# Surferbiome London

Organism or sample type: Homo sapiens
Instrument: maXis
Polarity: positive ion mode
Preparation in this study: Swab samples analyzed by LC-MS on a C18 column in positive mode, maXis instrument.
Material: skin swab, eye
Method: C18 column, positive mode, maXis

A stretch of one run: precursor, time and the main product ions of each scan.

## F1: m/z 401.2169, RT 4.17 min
97.0990[29]
111.0784[21]
123.0764[21]
143.1048[17]
155.0691[20]
157.0840[18]
166.0829[19]
189.1071[20]
213.1133[20]
248.1466[19]
365.2371[20]
385.2228[22]
399.3063[23]
401.2200[100]

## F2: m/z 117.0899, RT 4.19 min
116.0693[55]
116.1057[57]
117.0651[69]
117.0877[100]

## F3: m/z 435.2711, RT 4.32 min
175.1097[26]
227.1280[17]
234.1187[14]
235.1326[46]
236.1345[22]
290.2074[12]
296.1579[12]
377.1587[19]
397.2314[16]
398.2185[13]
417.2667[15]
433.2176[29]
433.2549[31]
435.2707[100]

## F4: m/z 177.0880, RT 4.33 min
105.0654[15]
106.9894[21]
108.9724[9]
118.0457[16]
119.0478[17]
141.0890[29]
147.0151[18]
156.8864[16]
157.0208[9]
159.0976[20]
162.1055[25]
177.0879[100]

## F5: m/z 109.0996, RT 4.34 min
81.0654[10]
99.0119[10]
109.0996[100]

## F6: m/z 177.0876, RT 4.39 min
104.0511[23]
105.0307[33]
110.9737[30]
119.0478[38]
136.0697[41]
141.0890[30]
147.0416[35]
150.0628[38]
154.0854[30]
159.0976[32]
177.0850[100]

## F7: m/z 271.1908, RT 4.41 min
135.0747[73]
135.0909[65]
135.1163[76]
150.0645[78]
155.0693[100]
162.1032[65]
171.0642[65]
189.1238[65]
198.0959[71]
211.0940[60]
226.8192[60]
228.1654[62]
234.0490[74]
245.1406[59]

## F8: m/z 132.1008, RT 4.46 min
86.0937[100]
87.0989[22]
112.0675[4]
113.0588[11]
132.1009[88]

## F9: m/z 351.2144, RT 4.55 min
85.0603[6]
94.0708[7]
127.0749[7]
159.0777[6]
163.1170[6]
175.1124[9]
180.0766[6]
211.1313[6]
284.1821[6]
291.1576[7]
293.2065[8]
349.1643[6]
349.1971[13]
351.2144[100]

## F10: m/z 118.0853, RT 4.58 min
80.5511[2]
99.9478[16]
116.5324[26]
118.0841[100]

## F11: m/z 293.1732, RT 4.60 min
93.0862[57]
95.0935[69]
107.0841[58]
109.0618[89]
123.1172[61]
147.1157[76]
155.1484[68]
183.0992[99]
185.1292[60]
191.1465[64]
199.1492[73]
277.1803[58]
277.2141[76]
293.1750[100]

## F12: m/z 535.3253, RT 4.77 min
184.0705[19]
191.1065[11]
215.1268[13]
215.1451[14]
227.1277[11]
336.1903[11]
337.1046[17]
419.2394[42]
498.2903[12]
501.3033[14]
517.3177[16]
519.3178[19]
533.3088[53]
535.3201[100]

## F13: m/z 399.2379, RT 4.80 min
88.0751[42]
99.0435[67]
179.1392[45]
199.1523[49]
209.1153[51]
211.1301[72]
221.1167[65]
227.1279[100]
231.1087[43]
365.2384[57]
379.2864[46]
381.2595[62]
383.3038[44]
397.2110[51]

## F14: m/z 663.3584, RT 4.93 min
125.0937[58]
189.1119[75]
227.1294[100]
228.1311[68]
245.1354[88]
351.2070[78]
365.1384[50]
415.2309[90]
429.2397[67]
457.2431[58]
475.2507[90]
587.2637[98]
627.3409[65]
661.3792[100]

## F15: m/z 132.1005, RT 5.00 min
86.0948[75]
94.8958[16]
97.0281[12]
98.0333[18]
113.9596[25]
132.1011[100]

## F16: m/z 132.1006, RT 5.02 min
86.0959[63]
114.0903[9]
132.1005[100]

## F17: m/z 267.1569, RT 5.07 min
91.0531[25]
121.0978[21]
125.0584[23]
133.0929[20]
150.1033[21]
171.0642[20]
179.1364[20]
191.1138[22]
197.0817[23]
215.1714[34]
247.1210[21]
247.2272[20]
251.1979[40]
267.1567[100]

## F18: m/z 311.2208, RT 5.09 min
95.0839[100]
133.0997[56]
134.0993[40]
135.0817[48]
149.0980[50]
156.1083[55]
207.1387[42]
207.1731[40]
215.0315[39]
275.1986[87]
293.2115[71]
294.2256[46]
309.1643[49]
309.2029[60]

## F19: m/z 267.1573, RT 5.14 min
95.0481[16]
121.0977[16]
123.0789[24]
134.0624[16]
165.1264[16]
167.1043[24]
171.1214[16]
181.1274[18]
192.0685[17]
234.1616[16]
249.1445[18]
249.2191[23]
253.7267[18]
267.1576[100]

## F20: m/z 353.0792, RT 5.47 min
97.1007[27]
103.0702[27]
103.0843[27]
105.0635[37]
109.1034[35]
125.0962[47]
153.1274[28]
175.1352[31]
277.1856[32]
307.2414[30]
308.2248[27]
330.0106[29]
351.2091[31]
353.0791[100]

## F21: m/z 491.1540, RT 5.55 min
105.0319[23]
149.0587[26]
160.9887[9]
178.9995[3]
282.2216[2]
285.0638[3]
334.0957[100]
334.1552[2]
335.0983[12]
336.0983[4]
371.0791[5]
390.0895[2]
475.1065[13]
476.1105[3]

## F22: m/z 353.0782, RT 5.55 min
86.9146[30]
103.0760[29]
107.0470[37]
119.0717[29]
137.0547[33]
155.1062[35]
167.1426[29]
187.0761[33]
189.1591[28]
195.1161[29]
263.7887[36]
337.0819[35]
351.2119[86]
353.0757[100]

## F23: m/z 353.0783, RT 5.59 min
105.0323[47]
107.0847[40]
121.1021[42]
123.0767[40]
125.0584[40]
143.1010[47]
150.1338[43]
195.1304[39]
215.1801[46]
333.1344[40]
337.1665[40]
337.1920[39]
337.2326[49]
353.0790[100]

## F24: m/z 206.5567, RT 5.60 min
95.0684[31]
105.0319[100]
105.0574[41]
106.0357[36]
137.0619[44]
141.0869[47]
160.9883[83]
165.1290[27]
179.0014[56]
195.0491[79]
195.9392[44]
196.1340[39]
197.0119[94]
204.0476[41]

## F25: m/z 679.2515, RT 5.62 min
125.0963[4]
184.0765[4]
189.1213[4]
293.2106[7]
337.1059[41]
338.1103[13]
365.1362[100]
365.1911[4]
366.1375[31]
366.2368[4]
367.1404[6]
367.2433[8]
493.2451[4]
677.3882[4]

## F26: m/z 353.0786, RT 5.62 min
103.0743[69]
113.8593[51]
127.1053[46]
137.0970[52]
137.1365[52]
153.0906[78]
155.1051[60]
178.1350[49]
193.1198[54]
261.2431[54]
293.2276[48]
331.3085[50]
351.2144[100]
353.0794[62]

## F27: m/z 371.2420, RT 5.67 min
95.0839[25]
97.1027[30]
125.0976[27]
149.0599[60]
155.1091[24]
171.1038[28]
209.1190[26]
225.1161[24]
255.2331[30]
335.2513[51]
345.1596[25]
367.2468[27]
369.2189[36]
371.2415[100]

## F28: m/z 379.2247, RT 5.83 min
95.0857[14]
149.0601[10]
175.0142[100]
193.0234[46]
249.0910[27]
249.1372[10]
250.0856[12]
305.1478[28]
323.1577[17]
324.1626[12]
363.2155[11]
377.2262[14]
377.2548[11]
379.2224[76]

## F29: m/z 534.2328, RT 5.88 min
105.0316[10]
149.0585[100]
150.0639[14]
185.0914[6]
193.0851[28]
194.0880[9]
227.1277[6]
307.1187[57]
308.1223[14]
337.1037[7]
351.1476[21]
531.3591[7]
532.3682[6]
534.2323[8]

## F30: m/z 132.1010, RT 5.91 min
85.8431[7]
86.0952[53]
95.8315[3]
99.5090[9]
108.5132[11]
109.3318[12]
123.7235[5]
132.1005[100]
